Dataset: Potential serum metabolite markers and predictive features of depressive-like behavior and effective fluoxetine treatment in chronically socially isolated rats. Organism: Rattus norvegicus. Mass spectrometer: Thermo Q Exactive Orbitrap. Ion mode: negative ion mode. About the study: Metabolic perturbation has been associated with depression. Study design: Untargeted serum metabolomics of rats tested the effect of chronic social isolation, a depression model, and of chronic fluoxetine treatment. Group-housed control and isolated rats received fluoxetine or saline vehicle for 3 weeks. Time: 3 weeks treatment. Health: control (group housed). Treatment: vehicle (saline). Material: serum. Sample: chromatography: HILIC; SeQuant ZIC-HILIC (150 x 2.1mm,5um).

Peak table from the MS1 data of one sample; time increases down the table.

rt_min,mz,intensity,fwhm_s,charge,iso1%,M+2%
16.92,191.1044,5.5e4,13,-,-,-
16.92,230.0759,5.4e4,16,-,-,-
16.92,146.0965,5.4e4,13,-,-,-
16.92,241.0864,4.8e4,13,-,-,-
16.92,133.0154,4.4e4,20,-,-,-
16.92,325.1615,4.2e4,13,-,-,-
16.92,281.0728,4.0e4,13,-,-,-
16.92,459.1158,3.9e4,13,-,-,-
16.92,282.9967,3.3e4,13,-,-,-
16.92,289.0332,3.2e4,13,-,-,-
16.92,259.0783,3.0e4,13,-,-,-
16.92,275.0559,2.9e4,13,-,-,-
16.92,381.0996,2.8e4,13,-,-,-
16.92,248.9605,2.8e4,89,-,-,-
16.92,491.2283,2.7e4,13,-,-,-
16.92,270.9705,2.4e4,16,-,-,-
16.92,148.9922,2.4e4,72,-,-,-
16.92,203.0574,2.3e4,20,-,-,-
16.92,245.0229,2.1e4,13,-,-,-
16.92,359.0158,2.0e4,16,-,-,-
16.92,176.0571,1.9e4,23,-,-,-
16.92,349.0603,1.8e4,13,-,-,-
16.92,144.0313,1.8e4,20,-,-,-
16.92,88.0412,1.6e4,59,-,-,-
16.92,155.0473,1.6e4,20,-,-,-
16.92,247.1299,1.6e4,13,-,-,-
16.92,299.0426,1.5e4,16,-,-,-
16.92,272.9680,1.5e4,20,-,-,-
16.92,171.0671,1.3e4,49,-,-,-
16.92,221.0306,1.3e4,16,-,-,-
16.92,166.0155,1.2e4,113,-,-,-
16.92,383.0965,1.2e4,20,-,-,-
16.92,236.1058,1.2e4,36,-,-,-
16.92,338.1973,9.6e3,56,-,-,-
16.92,221.1552,9.0e3,20,-,-,-
16.92,205.0542,8.7e3,13,-,-,-
16.97,89.0475,7.4e4,33,-,-,-
16.97,172.9586,6.8e4,20,-,-,-
16.97,89.0162,4.3e4,53,-,-,-
16.97,217.1197,4.0e4,16,-,-,-
16.97,218.9636,3.0e4,20,-,-,-
16.97,154.9484,3.0e4,20,-,-,-
16.97,363.1773,1.6e4,13,-,-,-
16.97,375.1382,1.6e4,16,-,-,-
16.97,154.9972,1.5e4,43,-,-,-
16.97,308.0188,1.0e4,13,-,-,-
16.97,119.0555,9.7e3,56,-,-,-
16.97,136.0527,8.7e3,172,-,-,-
17.03,89.0033,7.3e4,13,-,-,-
17.03,335.0547,1.4e4,20,-,-,-
17.03,164.0362,1.1e4,30,-,-,-
17.08,262.9894,2.1e4,13,-,-,-
17.14,239.1152,4.4e5,16,1,8,-
17.14,61.9882,3.6e5,26,-,-,-
17.14,211.9140,3.2e4,162,-,-,-
17.14,324.0925,2.7e4,13,-,-,-
17.14,307.1022,2.2e4,13,-,-,-
17.14,220.0079,1.2e4,76,-,-,-
17.14,230.1512,9.8e3,17,-,-,-
17.19,202.1203,1.8e5,13,-,-,-
17.19,185.0130,3.4e4,76,-,-,-
17.19,199.0230,1.0e4,40,-,-,-
17.25,103.0411,5.5e5,366,-,-,-
17.25,101.0254,4.3e5,26,-,-,-
17.25,126.9372,4.0e5,33,-,-,-
17.25,277.0126,1.9e5,16,-,-,-
17.25,117.0571,1.4e5,915,-,-,-
17.25,71.0139,1.2e5,72,-,-,-
17.25,73.9707,9.9e4,30,-,-,-
17.25,318.0159,6.1e4,16,-,-,-
17.25,145.0518,5.4e4,396,-,-,-
17.25,251.0772,5.3e4,46,-,-,-
17.25,266.9838,4.7e4,16,-,-,-
17.25,186.0463,2.4e4,33,-,-,-
17.25,213.9111,2.2e4,96,-,-,-
17.25,231.0075,1.8e4,13,-,-,-
17.25,267.0721,1.4e4,53,-,-,-
17.25,345.0002,1.4e4,13,-,-,-
17.25,233.9304,9.3e3,26,-,-,-
17.25,214.0338,8.7e3,36,-,-,-
17.30,157.0128,3.0e5,198,1,4,-
17.30,233.1508,1.9e5,13,-,-,-
17.30,187.0427,9.1e4,46,1,6,14
17.30,221.0126,7.6e4,43,-,-,-
17.30,89.0341,6.1e4,23,-,-,-
17.30,89.0144,4.0e4,16,-,-,-
17.30,288.1200,3.2e4,13,-,-,-
17.30,115.0162,2.9e4,225,-,-,-
17.30,242.1149,2.5e4,13,-,-,-
17.30,187.9426,2.5e4,194,-,-,-
17.30,173.1303,2.3e4,13,-,-,-
17.30,279.0132,1.3e4,13,-,-,-
17.30,321.0388,1.3e4,13,-,-,-
17.30,256.9553,1.2e4,16,-,-,-
17.30,77.0156,1.1e4,20,-,-,-
17.30,166.0518,9.9e3,73,-,-,-
17.36,201.0387,2.2e5,89,-,-,-
17.36,269.0877,1.4e5,76,-,-,-
17.36,332.1462,5.3e4,13,-,-,-
17.36,171.9873,2.0e4,33,-,-,-
17.36,219.0151,8.6e3,139,-,-,-
17.41,174.0028,3.1e5,241,-,-,-
17.41,89.0278,2.6e5,46,-,-,-
17.41,137.0256,7.7e4,887,-,-,-
17.41,224.9998,2.9e4,182,-,-,-
17.41,229.9526,2.7e4,36,-,-,-
17.41,94.9257,2.1e4,360,-,-,-
17.41,187.0088,1.4e4,43,-,-,-
17.41,86.0253,1.1e4,277,-,-,-
17.47,211.0843,2.7e4,17,-,-,-
17.47,87.0083,1.9e4,17,-,-,-
17.47,204.0485,8.6e3,40,-,-,-
17.52,116.9085,2.0e5,13,-,-,-
17.52,77.0153,1.1e4,23,-,-,-
17.58,61.9882,5.2e5,43,-,-,-
17.58,129.0570,3.5e5,27,-,-,-
17.58,86.0002,1.5e5,33,-,-,-
17.58,89.0015,4.3e4,17,-,-,-
17.58,217.0302,2.2e4,46,-,-,-
17.58,112.9829,1.5e4,30,-,-,-
17.58,282.1205,1.3e4,13,-,-,-
17.58,101.9820,1.1e4,50,-,-,-
17.63,126.9372,3.9e5,23,-,-,-
17.63,118.9054,2.1e5,33,-,-,-
17.63,89.0473,6.6e4,13,-,-,-
17.74,161.0942,1.1e5,13,-,-,-
17.74,89.0476,7.7e4,46,-,-,-
17.74,175.0062,1.2e4,70,-,-,-
17.74,178.8440,9.4e3,36,-,-,-
17.80,162.0207,9.6e3,50,-,-,-
17.85,132.8691,4.5e5,46,-,-,-
17.85,89.0151,4.3e4,23,-,-,-
17.85,340.9600,1.7e4,43,-,-,-
17.85,77.0156,1.3e4,33,-,-,-
17.85,308.9963,9.5e3,76,-,-,-
17.85,265.1475,9.1e3,66,-,-,-
17.85,80.9172,8.9e3,116,-,-,-
17.85,217.1197,8.8e3,30,-,-,-
17.91,134.8663,3.2e5,552,-,-,-
17.91,162.8401,1.6e5,40,-,-,-
17.91,115.0414,1.0e5,594,-,-,-
17.91,293.1354,6.8e4,17,1,11,-
17.91,215.0334,6.0e4,66,-,-,-
17.91,242.0521,4.9e4,50,-,-,-
17.91,129.0206,3.3e4,66,-,-,-
17.91,112.0417,1.2e4,379,-,-,-
17.96,75.0090,3.7e5,17,-,-,-
17.96,116.9085,2.2e5,47,-,-,-
17.96,136.8644,1.6e5,552,-,-,-
17.96,384.9355,1.2e4,86,-,-,-
17.96,342.9572,1.1e4,53,-,-,-
17.96,122.8996,1.1e4,46,-,-,-
17.96,293.0488,9.3e3,66,-,-,-
17.96,112.0054,8.5e3,46,-,-,-
18.02,61.9882,4.9e5,13,-,-,-
18.02,89.0348,3.6e4,56,-,-,-
18.02,89.0462,3.2e4,17,-,-,-
18.02,306.9993,1.4e4,50,-,-,-
18.02,159.0309,1.0e4,162,-,-,-
18.08,129.0571,3.8e5,73,-,-,-
18.08,89.0161,4.8e4,56,-,-,-
18.08,274.1521,1.0e4,23,-,-,-
18.13,126.9372,4.2e5,30,-,-,-
18.13,91.0293,2.4e5,60,-,-,-
18.13,187.1096,1.3e5,13,-,-,-
18.13,71.0139,1.1e5,63,-,-,-
18.13,375.1385,1.0e5,13,-,-,-
18.13,230.1261,6.2e4,13,-,-,-
18.13,315.1654,4.7e4,13,-,-,-
18.13,443.1259,2.9e4,13,-,-,-
18.13,365.1093,2.6e4,17,-,-,-
18.13,407.0762,2.3e4,13,-,-,-
18.13,392.1283,2.1e4,13,-,-,-
18.13,419.1647,1.8e4,23,-,-,-
18.13,139.0048,9.0e3,330,-,-,-
18.19,94.0054,1.3e4,80,-,-,-
18.19,103.9531,1.1e4,129,-,-,-
18.24,75.0090,3.4e5,17,-,-,-
18.24,77.0158,1.3e4,20,-,-,-
18.30,89.0346,5.5e4,30,-,-,-
18.35,61.9883,5.1e5,40,-,-,-
18.35,146.9398,3.2e5,47,-,-,-
18.35,130.0602,2.8e4,858,-,-,-
18.35,243.9680,2.4e4,175,-,-,-
18.35,292.9866,1.8e4,59,-,-,-
18.35,197.9638,1.7e4,475,-,-,-
18.35,580.2788,9.8e3,17,-,-,-
18.41,89.0478,7.0e4,46,-,-,-
18.41,138.8614,2.4e4,139,-,-,-
18.41,148.9811,2.1e4,169,-,-,-
18.41,246.1459,1.9e4,13,-,-,-
18.41,146.0259,8.8e3,135,-,-,-
18.46,129.0207,2.6e4,96,-,-,-
18.46,112.9832,1.1e4,46,-,-,-
18.46,202.1204,1.1e4,13,-,-,-
18.46,630.8032,9.6e3,60,-,-,-
18.46,214.8806,8.6e3,56,-,-,-
18.52,132.8691,4.7e5,50,-,-,-
18.52,159.8797,2.2e4,53,-,-,-
18.57,128.9343,2.7e5,40,-,-,-
18.57,89.0041,3.3e4,20,-,-,-
18.57,112.9914,1.3e4,20,-,-,-
18.57,192.9334,1.0e4,333,-,-,-
18.63,118.9054,2.2e5,73,-,-,-
18.68,116.9085,2.2e5,23,-,-,-
18.68,89.0034,5.9e4,30,-,-,-
18.74,160.8430,3.4e5,46,-,-,-
18.74,120.9025,7.4e4,149,-,-,-
18.74,368.9499,9.7e3,33,-,-,-
18.79,89.0472,6.9e4,40,-,-,-
18.79,89.0016,4.0e4,30,-,-,-
18.79,159.8705,2.8e4,182,-,-,-
18.79,324.9238,1.6e4,86,-,-,-
18.79,77.0154,1.0e4,26,-,-,-
18.79,360.9740,9.7e3,145,-,-,-
18.79,384.9354,9.4e3,59,-,-,-
18.79,163.8406,8.5e3,56,-,-,-
18.85,89.0026,7.0e4,46,-,-,-
18.85,269.0253,1.5e4,155,-,-,-
18.85,326.9033,1.4e4,122,-,-,-
18.85,182.8974,9.7e3,62,-,-,-
18.85,394.8904,8.8e3,86,-,-,-
18.90,61.9882,4.7e5,33,-,-,-
18.90,89.0159,4.6e4,59,-,-,-
19.01,126.9372,4.2e5,50,-,-,-
19.07,132.8691,4.6e5,20,-,-,-
19.07,146.9398,3.0e5,49,-,-,-
19.07,146.9842,5.6e4,182,-,-,-
19.07,96.9704,4.3e4,475,-,-,-
19.07,72.9932,2.9e4,125,-,-,-
19.07,238.9499,1.8e4,69,-,-,-
19.07,315.2038,1.6e4,16,-,-,-
19.07,337.0129,1.2e4,145,-,-,-
19.07,173.1191,9.0e3,36,-,-,-
19.07,199.0232,8.5e3,30,-,-,-
19.12,71.0139,9.5e4,16,-,-,-
19.18,126.9372,4.1e5,23,-,-,-
19.18,101.0254,3.4e5,30,-,-,-
19.18,128.9343,2.7e5,43,-,-,-
19.18,233.1550,9.0e3,112,-,-,-
19.18,170.9452,8.9e3,304,-,-,-
19.23,77.0156,1.2e4,13,-,-,-
19.23,405.0001,8.9e3,86,-,-,-
19.29,89.0355,4.6e4,23,-,-,-
19.29,240.9469,1.0e4,86,-,-,-
19.40,89.0342,4.2e4,46,-,-,-
19.45,89.0225,3.2e5,86,-,-,-
19.45,256.9368,1.5e4,79,-,-,-
19.45,129.0401,8.8e3,155,-,-,-
19.51,132.8691,4.1e5,23,-,-,-
19.51,91.0293,2.2e5,26,-,-,-
19.51,300.9627,8.9e3,56,-,-,-
19.56,61.9882,4.8e5,23,-,-,-
19.56,116.9085,2.2e5,53,-,-,-
19.56,73.0297,2.3e4,201,-,-,-
19.56,302.9419,1.1e4,40,-,-,-
19.56,161.0273,1.0e4,46,-,-,-
19.61,203.9372,2.7e4,725,-,-,-
19.61,77.0156,8.9e3,26,-,-,-
19.61,306.9192,8.5e3,139,-,-,-
19.67,89.0468,5.6e4,17,-,-,-
19.73,128.9343,2.5e5,46,-,-,-
19.73,118.9054,2.2e5,69,-,-,-
19.73,89.0424,1.6e4,23,-,-,-
19.84,61.9882,4.4e5,33,-,-,-
19.89,132.8691,3.8e5,30,-,-,-
19.89,101.0255,3.3e5,40,-,-,-
19.89,160.8430,3.0e5,66,-,-,-
19.89,174.9464,1.4e4,23,-,-,-
19.89,398.9833,1.2e4,33,-,-,-
19.89,127.9406,1.2e4,202,-,-,-
19.95,75.0090,3.5e5,20,-,-,-
19.95,330.9959,2.2e4,69,-,-,-
19.95,318.9070,1.6e4,46,-,-,-
19.95,354.9571,1.5e4,50,-,-,-
20.00,263.0085,3.6e4,66,-,-,-
20.00,191.9471,2.8e4,46,-,-,-
20.00,208.9540,1.7e4,76,-,-,-
20.06,242.9436,6.7e4,43,1,8,-
20.06,89.0478,6.4e4,17,-,-,-
20.06,164.9282,5.2e4,43,-,-,-
20.06,348.9401,3.7e4,33,-,-,-
20.06,174.9635,2.0e4,26,-,-,-
20.06,130.9668,1.9e4,33,-,-,-
20.06,310.9309,1.7e4,43,-,-,-
20.06,235.9727,1.4e4,50,-,-,-
20.06,182.9467,1.4e4,30,-,-,-
20.06,478.8976,1.2e4,20,-,-,-
20.06,177.9531,9.9e3,20,-,-,-
20.06,232.9982,9.5e3,26,-,-,-
20.06,207.9318,8.8e3,132,-,-,-
20.11,101.0255,2.7e5,49,-,-,-
20.11,188.9726,9.9e4,33,1,6,-
20.11,118.9675,9.6e4,43,-,-,-
20.11,174.9491,3.4e4,36,-,-,-
20.11,174.9649,2.8e4,36,-,-,-
20.11,87.0081,1.8e4,46,-,-,-
20.11,372.9013,1.8e4,26,-,-,-
20.11,77.0156,1.1e4,43,-,-,-
20.11,130.8763,1.0e4,89,-,-,-
20.11,174.8659,9.1e3,63,-,-,-
20.17,146.9624,4.5e5,36,1,3,-
20.17,218.9827,2.9e5,43,1,6,-
20.17,304.9140,1.1e5,26,1,8,-
20.17,178.9499,1.1e5,33,-,-,-
20.17,89.0163,5.5e4,26,-,-,-
20.17,320.8863,5.0e4,40,-,-,-
20.17,89.0339,3.1e4,40,-,-,-
20.17,416.9276,1.9e4,33,-,-,-
20.17,171.9479,1.5e4,46,-,-,-
20.17,440.8884,1.3e4,26,-,-,-
20.17,94.0055,9.7e3,109,-,-,-
20.17,130.9587,8.7e3,33,-,-,-
20.17,388.8738,8.4e3,86,-,-,-
20.22,129.0571,3.8e5,102,-,-,-
20.22,132.8691,3.7e5,23,-,-,-
20.22,75.0090,3.5e5,30,-,-,-
20.22,286.9697,4.4e4,66,-,-,-
20.22,392.9665,1.8e4,33,-,-,-
20.22,460.9537,1.1e4,40,-,-,-
20.22,121.0723,1.1e4,106,-,-,-
20.22,150.9551,1.1e4,33,-,-,-
20.22,193.8777,1.0e4,69,-,-,-
20.22,119.0264,8.6e3,373,-,-,-
20.28,89.0027,7.6e4,50,-,-,-
20.28,198.0237,6.1e4,738,-,-,-
20.28,166.9252,1.9e4,40,-,-,-
20.28,352.8535,1.1e4,23,-,-,-
20.33,164.0364,1.0e4,264,-,-,-
20.39,116.9085,2.0e5,26,-,-,-
20.39,151.0411,2.4e4,402,-,-,-
20.39,197.0229,1.9e4,208,-,-,-
20.44,61.9883,4.5e5,36,-,-,-
20.44,132.0760,1.2e4,118,-,-,-
20.44,169.0879,9.5e3,218,-,-,-
20.50,143.0724,2.1e4,320,-,-,-
20.55,120.9025,6.8e4,56,-,-,-
20.61,89.0475,6.7e4,49,-,-,-
20.61,103.9528,1.0e4,214,-,-,-
20.66,160.8430,4.0e5,43,-,-,-
20.66,89.0081,1.8e4,26,-,-,-
20.66,77.0151,1.1e4,23,-,-,-
20.77,128.9343,2.7e5,30,-,-,-
20.77,116.9085,2.3e5,30,-,-,-
20.77,245.8746,9.3e3,214,-,-,-
20.83,118.9054,2.3e5,26,-,-,-
20.83,129.0319,1.4e4,445,-,-,-
20.88,89.0423,1.6e4,36,-,-,-
20.94,61.9883,4.8e5,43,-,-,-
20.99,89.0346,5.0e4,30,-,-,-
20.99,89.0166,4.9e4,33,-,-,-
21.10,89.0025,6.9e4,36,-,-,-
21.10,140.0113,8.5e3,132,-,-,-
21.16,116.9084,2.3e5,13,-,-,-
21.16,86.0002,1.2e5,36,-,-,-
21.16,120.9025,7.8e4,36,-,-,-
21.16,194.1040,1.4e4,59,-,-,-
21.21,160.8430,5.6e5,16,-,-,-
21.21,132.8691,4.5e5,56,-,-,-
21.21,89.0473,7.2e4,16,-,-,-
21.21,135.0312,3.5e4,349,-,-,-
21.21,186.0464,9.0e3,95,-,-,-
21.21,153.0316,8.4e3,310,-,-,-
21.27,126.9372,4.0e5,92,-,-,-
21.27,89.0152,5.8e4,46,-,-,-
21.27,89.0332,5.0e4,13,-,-,-
21.27,316.9477,1.6e4,138,-,-,-
21.27,77.0157,1.3e4,39,-,-,-
21.27,130.9588,9.2e3,92,-,-,-
21.27,80.9172,8.5e3,115,-,-,-
21.32,128.9343,2.8e5,36,-,-,-
21.32,116.9085,2.5e5,20,-,-,-
21.32,118.9054,2.4e5,39,-,-,-
21.32,159.1037,1.4e4,30,-,-,-
21.32,118.0061,1.0e4,33,-,-,-
21.38,306.9190,8.6e3,145,-,-,-
21.43,89.0426,1.1e4,39,-,-,-
21.48,61.9882,4.7e5,23,-,-,-
21.48,126.9372,4.0e5,13,-,-,-
21.48,75.0090,3.5e5,36,-,-,-
21.48,86.0002,1.3e5,46,-,-,-
21.48,77.0156,1.2e4,13,-,-,-
21.48,68.0142,1.0e4,46,-,-,-
21.48,238.9320,1.0e4,141,-,-,-
21.54,89.0343,4.7e4,26,-,-,-
21.54,304.0252,8.7e3,208,-,-,-
21.59,89.0475,6.5e4,49,-,-,-
21.59,82.9465,2.2e4,306,-,-,-
21.59,337.0128,1.0e4,92,-,-,-
21.59,94.0396,9.1e3,76,-,-,-
21.59,176.8441,8.6e3,320,-,-,-
21.65,85.0299,9.0e3,197,-,-,-
21.70,61.9883,4.8e5,20,-,-,-
21.70,71.0139,8.5e4,297,-,-,-
21.76,118.9054,2.3e5,33,-,-,-
21.76,120.9025,7.5e4,46,-,-,-
21.76,89.0034,4.5e4,13,-,-,-
21.76,221.0127,1.3e4,89,-,-,-
21.81,160.8431,4.8e5,39,-,-,-
21.81,128.9343,2.6e5,36,-,-,-
